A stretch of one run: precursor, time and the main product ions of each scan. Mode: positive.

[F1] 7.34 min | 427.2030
tall:
109.099,129.051,142.936,214.753,220.943,229.211,279.111,311.298,319.788,327.224,369.452,380.801,425.284,425.333

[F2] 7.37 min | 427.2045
tall:
427.210
short:
121.107,129.051,139.116,142.934,236.206,298.352,311.294,340.405,385.146,411.316,412.745,425.228,425.281

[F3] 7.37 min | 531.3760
tall:
276.196,350.270,388.153,402.107,403.293,422.290,444.800,451.292,477.362,482.450,522.171,529.354,529.400,529.830

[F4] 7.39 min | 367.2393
tall:
365.134,367.242
short:
131.164,135.084,171.154,181.824,223.137,239.234,311.289,324.332,327.681,333.311,351.320,365.272

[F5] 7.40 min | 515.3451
tall:
195.144,205.073,205.127,208.114,283.276,404.137,421.198,455.368,469.954,477.174,480.794,482.314,498.400,513.361

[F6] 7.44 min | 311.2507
tall:
311.255
short:
110.106,126.016,134.934,171.136,202.902,301.700,305.692,309.138,309.179

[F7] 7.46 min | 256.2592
tall:
256.262
short:
157.979,163.149,181.192,185.154,207.045,215.869,223.170,229.953,231.973

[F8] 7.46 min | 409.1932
tall:
409.197
medium:
318.071
short:
149.140,161.129,184.886,251.199,274.258,282.918,288.317,303.268,305.212,394.018,395.359,407.316

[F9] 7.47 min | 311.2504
tall:
95.858,118.922,151.076,184.886,201.128,209.190,244.146,253.159,261.042,294.275
medium:
273.177

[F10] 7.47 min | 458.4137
tall:
458.419
medium:
339.329,340.320
short:
221.040,231.816,303.067,318.213,326.302,326.335,339.367,347.006,400.787,403.177,415.248

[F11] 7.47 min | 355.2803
tall:
355.282
medium:
353.265
short:
131.092,135.116,150.935,151.084,164.211,177.166,187.156,293.221,295.276,332.312,335.280,353.334

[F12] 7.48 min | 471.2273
tall:
471.233
short:
95.082,119.102,136.910,188.107,229.000,231.183,279.237,281.320,308.716,341.143,388.828,453.352,468.479

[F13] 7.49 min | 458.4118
tall:
458.418
medium:
79.912,195.099,319.781,339.278,339.329,392.250,456.327
short:
253.067,254.081,259.125,300.284,326.299,425.322

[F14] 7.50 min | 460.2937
tall:
458.418,460.300
medium:
339.324,340.331
short:
199.145,243.163,362.730,433.363,440.331,445.328,449.295,457.298,457.811,458.344

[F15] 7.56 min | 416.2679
tall:
416.273
short:
129.053,177.112,307.176,313.209,318.185,369.139,393.254,405.782,406.285,413.318,413.349,413.777,414.324

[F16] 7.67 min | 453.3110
tall:
453.316
medium:
451.290
short:
239.148,323.694,339.275,340.236,340.890,341.916,355.290,366.863,384.194,403.753,410.214,451.253

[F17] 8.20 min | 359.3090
tall:
341.304
medium:
267.267,341.203,342.311,357.217
short:
123.117,125.097,137.137,143.967,153.994,165.166,191.808,268.270,285.278

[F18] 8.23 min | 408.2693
tall:
184.027,196.121,278.746,281.183,328.204,348.833,369.123,397.788,406.714
medium:
243.046,339.216,391.238,406.180,406.313

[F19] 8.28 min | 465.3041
tall:
109.099,127.144,137.139,181.085,213.216,301.202,401.317,423.293,429.358,445.375,460.856,463.328
medium:
269.270,400.285

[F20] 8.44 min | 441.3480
tall:
441.354
short:
215.977,222.116,226.956,232.216,238.906,285.048,298.744,306.890,341.305,350.918,388.706,439.234,439.389

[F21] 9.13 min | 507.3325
tall:
507.334
medium:
226.959,250.144,442.301,449.324,451.368,504.127,504.315,504.377,504.815,505.200,505.317,505.359,505.397

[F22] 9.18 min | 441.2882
tall:
217.075,226.941,308.894,430.071,438.508,439.275,439.337,439.509
medium:
198.951,243.971,406.216,433.513

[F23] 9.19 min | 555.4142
tall:
555.418
medium:
226.950,265.955,442.095,442.292,519.535,552.544,553.450
short:
217.113,269.250,284.893,441.309,490.359,552.464

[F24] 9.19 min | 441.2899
tall:
441.292
medium:
112.120,185.883,207.170,220.248,315.149,371.148,371.819,387.972,395.469,421.088,427.817,434.242,439.512

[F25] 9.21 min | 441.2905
tall:
441.296
medium:
438.782
short:
226.947,260.887,265.939,307.804,309.991,315.174,341.136,406.842,410.383,438.492,439.522,439.760

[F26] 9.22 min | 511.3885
tall:
119.087,226.951,226.971,292.220,382.800,383.244,396.099,431.853,442.280,458.807,476.370,508.247,509.351,509.571

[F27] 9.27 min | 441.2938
tall:
441.296
medium:
141.069,159.092,195.993,306.896,439.297,439.505
short:
328.233,406.203,436.873,437.077,439.118,439.351

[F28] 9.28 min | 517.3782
tall:
517.386
medium:
226.944,227.200,233.108,234.121,243.934,311.932,332.157,355.234,514.309,515.350
short:
235.131,279.155,497.895

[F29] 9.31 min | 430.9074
tall:
226.952
medium:
429.372
short:
158.107,158.961,159.052,159.964,213.987,294.949,320.202,362.925,365.141,377.256,428.288,429.320

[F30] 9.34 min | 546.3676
tall:
546.373
medium:
100.094,401.389,527.684,543.377,543.532,543.888,543.994
short:
177.090,252.871,364.925,475.824,511.312,544.431

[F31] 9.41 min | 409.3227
tall:
409.326
short:
205.038,243.228,250.171,255.867,275.058,286.295,299.194,322.101,336.774,363.992,407.343

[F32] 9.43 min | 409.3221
tall:
409.325
medium:
220.163,226.942,266.102,286.828,304.256,407.348
short:
357.296,371.286,407.211

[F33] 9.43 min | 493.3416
tall:
489.772,493.344
medium:
226.950,235.128,286.882,329.260,349.226,424.353,452.315,452.514,455.283,491.271,491.324,491.364

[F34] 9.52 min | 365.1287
tall:
158.963,226.950
medium:
107.975,221.985,228.952,243.095,252.874,260.771,270.038,280.779,341.265,353.805,363.033,363.246

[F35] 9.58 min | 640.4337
tall:
640.442
short:
370.167,401.221,432.179,505.392,505.678,595.750,608.139,615.365,637.387,637.724,638.423,638.582,638.909

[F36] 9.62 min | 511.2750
tall:
142.938
medium:
119.129,144.924,158.959,203.220,284.978,347.174,374.898,374.979,469.317,470.324,471.787,509.366
short:
472.262

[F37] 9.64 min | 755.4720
tall:
226.964,430.910,689.925,707.968,709.424,710.772,711.468,718.599,730.316,738.725,745.775,746.030,752.507,753.506

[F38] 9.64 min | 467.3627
tall:
237.061,277.104,313.245,331.186,457.164,465.307,465.483
medium:
389.932,449.101

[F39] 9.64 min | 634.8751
tall:
158.961,226.953,430.917,498.904
medium:
362.924,471.323,499.892,566.886,598.641,631.422,631.893,632.430,633.090,634.880

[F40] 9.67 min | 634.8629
tall:
226.951,430.914,498.904
medium:
158.964,253.223,362.927,499.906,566.887,591.063,610.422,631.383,631.446,633.080,634.871

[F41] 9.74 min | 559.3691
tall:
559.377
medium:
150.009,218.921,226.876,226.944,253.257,420.884,422.873,493.382,556.358,556.867,557.321,557.367,557.414

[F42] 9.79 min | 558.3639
tall:
226.951,228.932,304.206,308.323,311.856,354.890,362.929,432.898,449.862,492.383,510.877,539.557,555.531,556.367

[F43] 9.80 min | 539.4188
tall:
539.427
short:
181.123,263.133,268.964,396.821,401.936,536.370,536.426,536.481,536.869,537.035,537.280,537.365,537.611

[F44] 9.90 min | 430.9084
tall:
226.952
medium:
158.960,311.290
short:
131.000,226.163,227.953,294.945,311.317,312.298,362.931,366.143,428.303,429.311,429.340

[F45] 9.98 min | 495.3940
tall:
226.954,362.922,430.917
medium:
96.097,158.959,227.956,250.844,288.921,365.131,384.176,426.868,430.188,445.741,492.841

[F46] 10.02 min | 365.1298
tall:
365.130
medium:
109.966,221.852,252.874,281.350

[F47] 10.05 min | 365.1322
tall:
365.133
medium:
136.976,202.258,234.036,290.117,310.324,343.176
short:
94.033,258.754,283.146,292.284,311.011

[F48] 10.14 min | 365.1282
tall:
158.969,194.952,226.954,253.727,319.885,323.852,350.870
medium:
330.892

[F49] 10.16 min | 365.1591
tall:
226.954,232.893,244.105,248.861,267.888,294.357,309.960,315.224,318.881

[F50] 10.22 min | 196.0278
tall:
113.938,135.058,154.967,170.023
medium:
119.988,131.972,132.006,167.067,180.970,194.036

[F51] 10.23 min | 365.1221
tall:
208.870,214.914,220.934,222.882,317.866
medium:
268.777,315.199,318.892
short:
119.838

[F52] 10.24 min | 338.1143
tall:
114.093,219.867,227.851,251.872,254.866,281.053,300.874,302.849,303.906,306.967,321.770

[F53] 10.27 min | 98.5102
tall:
84.115,89.507,91.509,98.512
medium:
77.693,78.850,85.163
short:
82.471

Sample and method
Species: Homo sapiens
Mass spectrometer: maXis
Method: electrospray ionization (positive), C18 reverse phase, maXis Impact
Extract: ethanol-water (1:1)
Clinical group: healthy
Material: skin swab
Dataset: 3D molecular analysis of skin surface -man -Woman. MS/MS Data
